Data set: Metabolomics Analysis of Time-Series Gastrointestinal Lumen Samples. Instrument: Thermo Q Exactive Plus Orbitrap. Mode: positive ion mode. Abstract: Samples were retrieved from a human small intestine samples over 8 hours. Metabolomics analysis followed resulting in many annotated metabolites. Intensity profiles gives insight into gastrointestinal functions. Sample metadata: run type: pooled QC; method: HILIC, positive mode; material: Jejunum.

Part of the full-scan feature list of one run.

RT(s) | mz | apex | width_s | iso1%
608 | 242.0004 | 6.2e5 | 3 | 25
608 | 146.0302 | 4.3e5 | 4 | -
608 | 82.0140 | 3.5e5 | 4 | -
608 | 94.0453 | 2.8e5 | 3 | -
608 | 223.9893 | 2.4e5 | 4 | -
609 | 122.0967 | 8.1e5 | 3 | -
609 | 60.0448 | 7.2e5 | 52 | -
610 | 77.0387 | 1.8e6 | 4 | -
611 | 102.1280 | 1.8e6 | 4 | -
612 | 111.0920 | 2.1e6 | 3 | -
612 | 118.0654 | 2.2e6 | 12 | -
612 | 115.1233 | 7.5e5 | 11 | 9
613 | 110.0090 | 2.1e6 | 6 | -
613 | 60.0447 | 7.7e5 | 3 | -
613 | 102.1280 | 1.8e6 | 9 | -
614 | 139.1233 | 1.3e6 | 8 | -
614 | 101.0793 | 4.9e5 | 142 | -
615 | 77.0387 | 1.8e6 | 4 | -
615 | 75.1000 | 1.1e6 | 7 | -
615 | 125.9865 | 4.4e5 | 8 | -
616 | 115.1233 | 6.8e5 | 62 | -
616 | 88.1123 | 6.4e5 | 4 | -
616 | 214.0347 | 6.2e5 | 4 | -
617 | 139.1234 | 1.3e6 | 6 | -
617 | 214.1023 | 1.1e6 | 9 | -
617 | 84.9599 | 4.9e5 | 11 | -
618 | 471.2198 | 4.9e5 | 4 | 26
619 | 118.0865 | 2.3e6 | 3 | -
619 | 122.0968 | 7.7e5 | 24 | -
619 | 100.1123 | 4.4e5 | 5 | -
620 | 110.0090 | 7.6e5 | 6 | -
621 | 88.1123 | 6.9e5 | 15 | -
622 | 77.0387 | 2.0e6 | 6 | -
622 | 88.0759 | 2.5e6 | 5 | -
623 | 75.1000 | 9.4e5 | 3 | -
624 | 125.9866 | 8.8e5 | 7 | -
624 | 214.0286 | 2.2e5 | 3 | -
625 | 139.1234 | 1.1e6 | 12 | -
627 | 273.9555 | 4.1e5 | 9 | -
627 | 142.0042 | 2.3e5 | 12 | -
627 | 362.8871 | 2.1e5 | 10 | -
627 | 143.9973 | 2.0e6 | 16 | -
627 | 214.9180 | 7.4e5 | 12 | -
627 | 255.9451 | 5.7e5 | 12 | -
627 | 232.9291 | 4.9e5 | 12 | -
627 | 185.0241 | 4.4e5 | 16 | -
628 | 99.5314 | 2.5e5 | 8 | -
628 | 385.9030 | 2.3e5 | 7 | -
628 | 282.9060 | 2.3e5 | 25 | -
629 | 126.9900 | 2.8e5 | 15 | 13
629 | 102.1280 | 1.8e6 | 8 | -
629 | 102.9705 | 3.0e5 | 14 | -
630 | 118.0654 | 2.0e6 | 8 | -
630 | 135.1019 | 6.5e5 | 111 | -
631 | 214.0359 | 4.7e5 | 4 | -
631 | 77.0387 | 1.8e6 | 9 | -
631 | 214.1462 | 6.8e5 | 22 | -
631 | 100.1123 | 4.7e5 | 20 | -
632 | 60.0448 | 7.7e5 | 13 | -
634 | 111.0920 | 1.5e6 | 6 | -
634 | 214.1023 | 1.3e6 | 32 | -
634 | 102.1280 | 1.8e6 | 11 | -
634 | 163.1333 | 1.1e6 | 84 | -
634 | 214.1502 | 6.0e5 | 7 | -
634 | 214.1432 | 2.5e5 | 4 | -
635 | 60.0448 | 6.9e5 | 2 | -
635 | 95.0494 | 7.1e5 | 107 | -
636 | 75.1000 | 9.4e5 | 3 | -
637 | 118.0654 | 2.3e6 | 3 | -
637 | 60.0448 | 8.8e5 | 5 | 4
638 | 77.0387 | 1.9e6 | 3 | -
639 | 118.0655 | 2.3e6 | 5 | -
640 | 83.0606 | 4.1e5 | 3 | -
640 | 61.0400 | 3.8e5 | 37 | -
640 | 111.0920 | 1.5e6 | 14 | -
641 | 214.0323 | 7.5e5 | 34 | -
641 | 73.0843 | 2.7e5 | 37 | -
642 | 118.0656 | 1.3e6 | 2 | -
642 | 88.1123 | 6.8e5 | 2 | -
643 | 135.1019 | 6.4e5 | 138 | -
643 | 214.0999 | 1.2e6 | 12 | -
643 | 101.0793 | 4.4e5 | 4 | -
643 | 139.1234 | 1.0e6 | 2 | -
644 | 102.1280 | 1.6e6 | 1 | -
644 | 95.0494 | 7.2e5 | 10 | -
644 | 60.0448 | 7.6e5 | 3 | -
645 | 88.1123 | 6.1e5 | 3 | -
647 | 118.0654 | 2.1e6 | 7 | -
647 | 102.1280 | 1.7e6 | 5 | -
647 | 139.1234 | 1.0e6 | 3 | -
647 | 100.1123 | 4.3e5 | 6 | -
648 | 77.0387 | 2.0e6 | 10 | 8
648 | 88.1123 | 6.6e5 | 5 | -
648 | 116.1073 | 6.4e5 | 16 | -
648 | 214.1483 | 7.6e5 | 32 | -
648 | 122.0968 | 7.1e5 | 5 | 13
650 | 102.1280 | 1.7e6 | 1 | -
650 | 60.0448 | 8.5e5 | 7 | -
650 | 198.1774 | 2.2e5 | 4 | -
651 | 77.0387 | 1.9e6 | 3 | -
651 | 139.1234 | 1.0e6 | 5 | -
651 | 101.0793 | 4.9e5 | 21 | -
651 | 214.1513 | 3.3e5 | 6 | -
651 | 102.1280 | 1.7e6 | 1 | -
652 | 214.1448 | 5.5e5 | 7 | -
652 | 79.0214 | 3.6e5 | 156 | -
652 | 95.0494 | 7.5e5 | 12 | -
653 | 102.1280 | 1.6e6 | 4 | -
653 | 111.0920 | 1.3e6 | 12 | -
655 | 60.0448 | 8.7e5 | 4 | -
656 | 118.0654 | 2.1e6 | 10 | -
656 | 141.9590 | 1.4e6 | 30 | -
656 | 139.1234 | 1.0e6 | 3 | -
656 | 88.1123 | 6.8e5 | 3 | -
657 | 100.1123 | 4.0e5 | 50 | -
658 | 77.0387 | 2.2e6 | 6 | 7
660 | 95.0494 | 7.6e5 | 4 | -
660 | 214.0305 | 6.6e5 | 3 | 15
660 | 122.0968 | 6.9e5 | 5 | -
661 | 142.0042 | 2.2e5 | 12 | -
661 | 141.9590 | 1.4e6 | 8 | -
661 | 139.1234 | 9.2e5 | 6 | -
662 | 113.9640 | 2.9e5 | 36 | -
663 | 61.0400 | 4.3e5 | 19 | -
664 | 111.0920 | 1.2e6 | 2 | 11
664 | 118.0654 | 1.8e6 | 4 | -
665 | 122.0967 | 6.6e5 | 9 | -
665 | 77.0387 | 2.0e6 | 4 | -
665 | 61.0400 | 4.6e5 | 2 | -
666 | 214.0365 | 4.2e5 | 3 | -
666 | 102.1280 | 1.8e6 | 1 | -
666 | 111.0920 | 1.3e6 | 4 | -
666 | 214.0335 | 7.6e5 | 42 | -
666 | 60.0448 | 8.8e5 | 8 | -
666 | 214.1447 | 5.3e5 | 3 | -
666 | 114.1110 | 2.4e5 | 32 | -
667 | 118.0654 | 1.9e6 | 7 | -
667 | 125.9866 | 2.0e6 | 8 | -
668 | 77.0387 | 2.2e6 | 3 | -
668 | 101.0793 | 4.4e5 | 5 | -
668 | 102.1280 | 1.8e6 | 5 | -
668 | 75.1000 | 9.1e5 | 5 | -
668 | 113.9640 | 3.2e5 | 8 | -
669 | 142.0042 | 2.3e5 | 9 | -
670 | 77.0387 | 1.9e6 | 5 | -
670 | 60.0448 | 9.0e5 | 7 | -
671 | 111.0920 | 1.1e6 | 4 | 10
672 | 139.1234 | 8.7e5 | 4 | -
672 | 118.0866 | 2.3e6 | 3 | -
672 | 214.0302 | 5.6e5 | 5 | -
673 | 118.0654 | 2.0e6 | 6 | -
674 | 102.1280 | 1.7e6 | 3 | -
674 | 84.9599 | 2.2e6 | 21 | -
674 | 88.1123 | 7.1e5 | 12 | 10
675 | 102.1280 | 1.7e6 | 5 | -
676 | 77.0386 | 1.9e6 | 3 | -
676 | 214.1450 | 7.0e5 | 3 | -
676 | 214.0297 | 5.5e5 | 3 | -
677 | 111.0920 | 1.3e6 | 6 | -
677 | 139.1234 | 9.2e5 | 6 | -
678 | 214.1023 | 1.3e6 | 150 | -
678 | 142.0041 | 2.1e5 | 5 | -
679 | 75.1000 | 9.9e5 | 2 | -
680 | 77.0387 | 1.9e6 | 2 | -
681 | 60.0448 | 9.4e5 | 8 | -
681 | 214.1503 | 5.5e5 | 5 | -
681 | 139.1233 | 7.9e5 | 2 | -
682 | 118.0654 | 2.0e6 | 7 | -
682 | 95.0494 | 8.0e5 | 20 | -
683 | 214.1442 | 5.0e5 | 6 | -
684 | 77.0387 | 2.1e6 | 11 | -
684 | 214.0298 | 5.7e5 | 6 | -
685 | 111.0920 | 1.1e6 | 5 | -
685 | 214.0360 | 4.9e5 | 9 | 15
686 | 118.0654 | 1.7e6 | 4 | -
686 | 60.0448 | 8.1e5 | 4 | 3
687 | 214.0712 | 3.4e5 | 22 | -
687 | 88.1123 | 6.6e5 | 3 | -
688 | 60.0447 | 9.3e5 | 11 | -
689 | 88.0759 | 2.5e6 | 4 | -
691 | 88.0759 | 2.5e6 | 3 | -
691 | 118.0654 | 1.9e6 | 5 | -
691 | 139.1234 | 9.8e5 | 9 | -
692 | 114.1110 | 2.3e5 | 46 | -
693 | 102.1280 | 1.7e6 | 1 | -
693 | 139.1233 | 8.8e5 | 5 | -
693 | 88.1123 | 7.0e5 | 8 | -
693 | 84.9599 | 1.6e6 | 7 | -
693 | 118.0654 | 1.9e6 | 6 | -
694 | 88.0759 | 2.5e6 | 3 | -
694 | 214.1453 | 6.1e5 | 3 | -
694 | 77.0387 | 1.9e6 | 2 | 8
694 | 102.1280 | 1.8e6 | 3 | -
694 | 111.0920 | 1.2e6 | 4 | -
694 | 113.9640 | 4.1e5 | 61 | -
694 | 74.0979 | 3.4e5 | 3 | -
696 | 88.0759 | 2.5e6 | 3 | -
697 | 75.1000 | 9.8e5 | 8 | -
698 | 159.9696 | 6.4e5 | 82 | -
699 | 77.0387 | 2.0e6 | 7 | -
699 | 118.0654 | 1.6e6 | 2 | -
699 | 125.9866 | 1.1e6 | 22 | -
699 | 88.1123 | 7.5e5 | 4 | -
700 | 102.1280 | 1.8e6 | 8 | -
700 | 84.9599 | 1.5e6 | 11 | -
701 | 139.1233 | 8.5e5 | 5 | -
701 | 60.0447 | 8.5e5 | 6 | -
701 | 259.1483 | 2.0e6 | 150 | -
701 | 160.0233 | 4.3e5 | 203 | -
701 | 214.1093 | 3.4e5 | 47 | -
701 | 214.0677 | 2.5e5 | 18 | -
701 | 95.0494 | 8.4e5 | 19 | -
701 | 214.1477 | 7.7e5 | 37 | -
701 | 100.1123 | 3.5e5 | 5 | -
702 | 141.9590 | 1.9e6 | 34 | -
702 | 214.0327 | 7.6e5 | 22 | -
703 | 214.0806 | 1.3e6 | 39 | -
703 | 88.0759 | 2.4e6 | 3 | -
703 | 158.9618 | 4.8e5 | 77 | -
703 | 111.0920 | 1.2e6 | 7 | -
703 | 88.1123 | 7.8e5 | 12 | -
704 | 102.1280 | 1.6e6 | 3 | -
704 | 139.1234 | 1.0e6 | 10 | -
704 | 97.9690 | 3.0e5 | 91 | -
704 | 158.0034 | 2.3e5 | 24 | -
705 | 60.0447 | 9.0e5 | 2 | -
706 | 77.0387 | 2.1e6 | 10 | -
706 | 118.0654 | 2.0e6 | 6 | -
706 | 182.9857 | 1.5e6 | 113 | -
706 | 111.0920 | 1.2e6 | 3 | -
706 | 144.9826 | 7.1e5 | 157 | -
706 | 61.0400 | 6.4e5 | 53 | -
706 | 115.1233 | 5.6e5 | 32 | -
707 | 102.1280 | 1.8e6 | 4 | -
707 | 75.1001 | 1.0e6 | 5 | -
707 | 91.0950 | 2.7e5 | 124 | -
708 | 214.1448 | 6.7e5 | 3 | -
708 | 214.0301 | 5.8e5 | 3 | -
708 | 73.0843 | 3.9e5 | 128 | -
708 | 60.0447 | 9.7e5 | 3 | -
708 | 122.0968 | 6.9e5 | 31 | -
709 | 163.1333 | 1.0e6 | 81 | -
710 | 118.0655 | 1.8e6 | 3 | -
711 | 214.0356 | 6.0e5 | 6 | 13
711 | 84.9599 | 1.3e6 | 7 | -
711 | 75.1000 | 1.1e6 | 8 | -
711 | 102.1280 | 1.9e6 | 4 | -
711 | 111.0920 | 1.2e6 | 2 | -
712 | 95.0494 | 8.2e5 | 22 | -
714 | 102.1281 | 1.8e6 | 2 | -
714 | 139.1234 | 9.0e5 | 3 | -
716 | 102.1280 | 1.8e6 | 2 | -
716 | 77.0387 | 1.9e6 | 3 | -
716 | 118.0656 | 1.7e6 | 3 | -
717 | 111.0920 | 1.2e6 | 6 | -
717 | 88.1123 | 7.4e5 | 5 | -
717 | 100.1123 | 4.0e5 | 64 | -
718 | 118.0865 | 2.4e6 | 2 | -
718 | 75.1000 | 1.1e6 | 5 | -
719 | 77.0387 | 1.9e6 | 2 | -
719 | 74.0978 | 3.6e5 | 3 | -
719 | 260.1521 | 2.8e5 | 113 | -
719 | 142.0041 | 2.1e5 | 3 | -
719 | 139.1234 | 9.9e5 | 4 | -
719 | 115.1233 | 5.6e5 | 12 | -
720 | 111.0920 | 1.2e6 | 3 | -
720 | 101.0793 | 5.2e5 | 100 | -
720 | 102.1280 | 1.9e6 | 4 | -
720 | 214.1502 | 6.0e5 | 11 | -
720 | 214.0353 | 6.0e5 | 2 | -
721 | 125.9866 | 8.0e5 | 37 | -
721 | 61.0400 | 5.3e5 | 10 | -
722 | 102.1280 | 1.8e6 | 8 | -
722 | 84.9599 | 9.2e5 | 4 | -
722 | 142.0042 | 2.3e5 | 6 | -
723 | 75.1000 | 1.0e6 | 5 | -
723 | 115.1233 | 4.9e5 | 3 | -
725 | 77.0387 | 1.9e6 | 5 | 9
725 | 60.0448 | 8.1e5 | 6 | -
725 | 122.0968 | 7.9e5 | 16 | -
726 | 118.0654 | 1.8e6 | 6 | -
727 | 111.0920 | 1.2e6 | 6 | -
727 | 88.1123 | 7.5e5 | 4 | -
727 | 114.0917 | 5.7e5 | 159 | -
728 | 77.0387 | 1.8e6 | 2 | 10
730 | 102.1280 | 1.9e6 | 3 | -
730 | 77.0387 | 1.9e6 | 5 | -
730 | 139.1234 | 1.1e6 | 10 | -
730 | 84.9599 | 8.9e5 | 10 | -
730 | 338.3428 | 6.4e5 | 18 | 25
731 | 383.4006 | 6.1e5 | 12 | -
731 | 114.0917 | 5.6e5 | 10 | -
732 | 122.0967 | 8.4e5 | 4 | -
733 | 102.1280 | 1.7e6 | 1 | -
733 | 111.0920 | 1.4e6 | 5 | -
733 | 115.1233 | 6.1e5 | 35 | -
734 | 118.0654 | 2.1e6 | 7 | -
734 | 214.1471 | 7.2e5 | 20 | -
734 | 61.0400 | 4.5e5 | 59 | -
735 | 77.0387 | 1.9e6 | 3 | -
736 | 102.1280 | 1.9e6 | 8 | -
736 | 111.0920 | 1.5e6 | 7 | -
736 | 214.0355 | 5.6e5 | 2 | -
737 | 116.1073 | 7.0e5 | 82 | -
737 | 74.0847 | 2.2e5 | 28 | -
738 | 60.0448 | 8.8e5 | 9 | -
738 | 118.0654 | 1.9e6 | 6 | -
739 | 77.0387 | 2.0e6 | 3 | -
739 | 75.1002 | 9.7e5 | 2 | -
739 | 122.0967 | 7.7e5 | 1 | -
740 | 142.0041 | 2.2e5 | 3 | -
741 | 105.0450 | 2.9e5 | 153 | -
741 | 75.1000 | 1.2e6 | 7 | -
741 | 84.9599 | 6.4e5 | 2 | -
741 | 214.1501 | 5.9e5 | 8 | -
742 | 111.0920 | 1.3e6 | 4 | -
742 | 157.1341 | 2.7e5 | 52 | -
743 | 84.9599 | 6.3e5 | 3 | -
743 | 142.0042 | 2.1e5 | 18 | -
744 | 102.1280 | 1.8e6 | 2 | -
745 | 122.0967 | 9.0e5 | 8 | -
745 | 88.1123 | 6.4e5 | 12 | -
745 | 60.0447 | 8.7e5 | 6 | -
746 | 118.0654 | 2.2e6 | 7 | -
746 | 111.0920 | 1.4e6 | 8 | -
746 | 84.9599 | 5.7e5 | 5 | -
747 | 77.0387 | 1.8e6 | 3 | -
748 | 214.0339 | 7.3e5 | 15 | -
749 | 102.1280 | 1.8e6 | 4 | -
750 | 118.0654 | 2.2e6 | 3 | -
750 | 116.1073 | 6.9e5 | 17 | -
751 | 84.9599 | 5.4e5 | 14 | -
751 | 77.0387 | 1.8e6 | 7 | -
752 | 139.1234 | 1.2e6 | 37 | -
752 | 60.0447 | 8.2e5 | 16 | -
752 | 214.0305 | 5.7e5 | 7 | -
752 | 122.0967 | 9.7e5 | 5 | -
752 | 214.1127 | 2.2e5 | 11 | -
753 | 88.1123 | 6.5e5 | 3 | -
754 | 122.0967 | 9.8e5 | 2 | -
754 | 102.1280 | 1.8e6 | 8 | -
755 | 111.0919 | 1.5e6 | 2 | -
755 | 114.0917 | 6.2e5 | 26 | -
757 | 111.0920 | 1.4e6 | 2 | -
758 | 77.0387 | 1.8e6 | 4 | -
758 | 122.0967 | 9.8e5 | 4 | -
758 | 214.1454 | 6.2e5 | 2 | -
758 | 114.1110 | 2.5e5 | 71 | -
759 | 88.1123 | 6.2e5 | 1 | -
760 | 88.1123 | 6.6e5 | 8 | -
760 | 117.1389 | 2.4e5 | 148 | -
761 | 111.0920 | 1.5e6 | 4 | -
761 | 118.0654 | 2.3e6 | 12 | -
761 | 122.0967 | 1.0e6 | 6 | -
762 | 83.0606 | 5.3e5 | 59 | -
763 | 77.0387 | 1.7e6 | 8 | -
763 | 102.1280 | 1.5e6 | 1 | -
763 | 60.0447 | 8.6e5 | 1 | -
765 | 60.0448 | 8.6e5 | 3 | -
766 | 214.0328 | 6.7e5 | 7 | -
766 | 214.0711 | 3.3e5 | 15 | -
766 | 141.1390 | 5.2e5 | 50 | -
766 | 84.9599 | 4.4e5 | 23 | -
766 | 111.0920 | 1.4e6 | 7 | -
766 | 115.1233 | 6.1e5 | 25 | -
766 | 214.1509 | 4.3e5 | 4 | -
767 | 118.0654 | 2.4e6 | 4 | -
767 | 96.0810 | 2.7e5 | 44 | -
767 | 75.1000 | 1.2e6 | 1 | -
767 | 122.0968 | 1.1e6 | 3 | -
767 | 88.1123 | 6.2e5 | 10 | -
769 | 118.0654 | 2.4e6 | 3 | -
770 | 75.1000 | 1.1e6 | 7 | -
770 | 60.0447 | 8.0e5 | 1 | -
770 | 83.0606 | 5.4e5 | 10 | -
771 | 102.1280 | 1.6e6 | 8 | -
771 | 111.0920 | 1.4e6 | 8 | -
771 | 60.0448 | 8.6e5 | 2 | -
771 | 77.0387 | 1.8e6 | 4 | -
772 | 118.0655 | 2.4e6 | 4 | -
772 | 117.1389 | 2.4e5 | 21 | -
773 | 214.0312 | 6.3e5 | 4 | -
773 | 88.0760 | 2.4e6 | 2 | -
773 | 60.0448 | 7.8e5 | 1 | -
774 | 119.0688 | 2.5e5 | 45 | -
774 | 60.0448 | 8.4e5 | 1 | 8
774 | 214.1498 | 5.2e5 | 2 | -
774 | 114.0917 | 6.3e5 | 44 | -
775 | 102.1280 | 1.5e6 | 10 | -
775 | 100.1123 | 3.1e5 | 43 | -
776 | 214.0339 | 6.0e5 | 2 | -
777 | 60.0448 | 8.5e5 | 7 | -
778 | 214.1464 | 6.4e5 | 2 | -
778 | 118.0656 | 2.1e6 | 2 | -
778 | 83.0606 | 5.9e5 | 5 | -
778 | 73.0843 | 2.2e5 | 24 | -
778 | 111.0920 | 1.4e6 | 3 | 9
778 | 88.1123 | 6.5e5 | 3 | -
778 | 95.0494 | 5.2e5 | 7 | -
778 | 101.0794 | 4.7e5 | 13 | -
